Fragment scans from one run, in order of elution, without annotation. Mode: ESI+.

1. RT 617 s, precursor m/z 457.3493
253.0635 5
457.3489 100

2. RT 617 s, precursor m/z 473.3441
251.0840 6
471.2709 4
473.3441 100

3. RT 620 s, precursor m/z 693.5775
179.0634 5
209.0793 5
295.1561 6
307.1527 5
355.2583 56
356.2654 12
383.2871 7
691.4305 4
693.5745 100

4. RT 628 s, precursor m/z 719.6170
716.5893 14
717.5880 5
719.6163 100

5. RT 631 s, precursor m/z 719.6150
383.2942 6
651.5352 4
716.5881 19
717.5887 6
719.6173 100

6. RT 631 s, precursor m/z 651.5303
209.0773 4
251.0935 3
313.2080 9
383.2895 100
384.2950 28
385.2870 3
649.4530 22
651.5311 30

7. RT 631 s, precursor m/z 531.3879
529.3712 5
531.3864 100

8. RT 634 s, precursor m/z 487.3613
197.0780 5
487.3607 100

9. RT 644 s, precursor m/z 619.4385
195.1033 5
293.1340 4
617.4147 6
619.4393 100

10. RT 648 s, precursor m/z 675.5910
675.4547 1
675.5895 100

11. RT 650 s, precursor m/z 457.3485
181.0811 8
457.3509 100

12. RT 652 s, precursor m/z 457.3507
455.3285 5
457.3512 100

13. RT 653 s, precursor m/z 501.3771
325.1641 5
501.3766 100

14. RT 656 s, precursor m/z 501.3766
499.3581 4
501.3748 100

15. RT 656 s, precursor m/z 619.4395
163.1472 5
184.1775 5
247.2411 11
265.2507 13
282.2790 52
540.0054 8
616.4565 6
617.4206 5
619.4364 100

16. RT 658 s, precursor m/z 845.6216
439.3169 21
440.3174 9
777.6344 100
778.6369 47
779.6490 9
780.6391 5
843.6773 5

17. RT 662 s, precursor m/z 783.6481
303.2332 2
426.3713 2
445.3282 19
446.3261 5
641.5471 15
642.5494 9
781.5181 4
783.6464 100

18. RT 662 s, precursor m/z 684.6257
177.0922 1
181.0850 2
195.0985 1
226.9529 1
237.1122 2
323.1415 2
397.1812 1
684.6248 100

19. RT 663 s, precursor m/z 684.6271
216.9224 5
226.9514 10
237.1119 3
255.1187 5
325.1658 4
412.8617 3
684.6265 100

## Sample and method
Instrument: maXis
Method: LC-MS/MS, maXis Q-ToF, positive mode
Run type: standard
Material: synthetic acyl ester mixture with fatty acid C22:1
Study: Synthetic mixtures of acyl esters
Keywords: acyl esters, lipid
MassIVE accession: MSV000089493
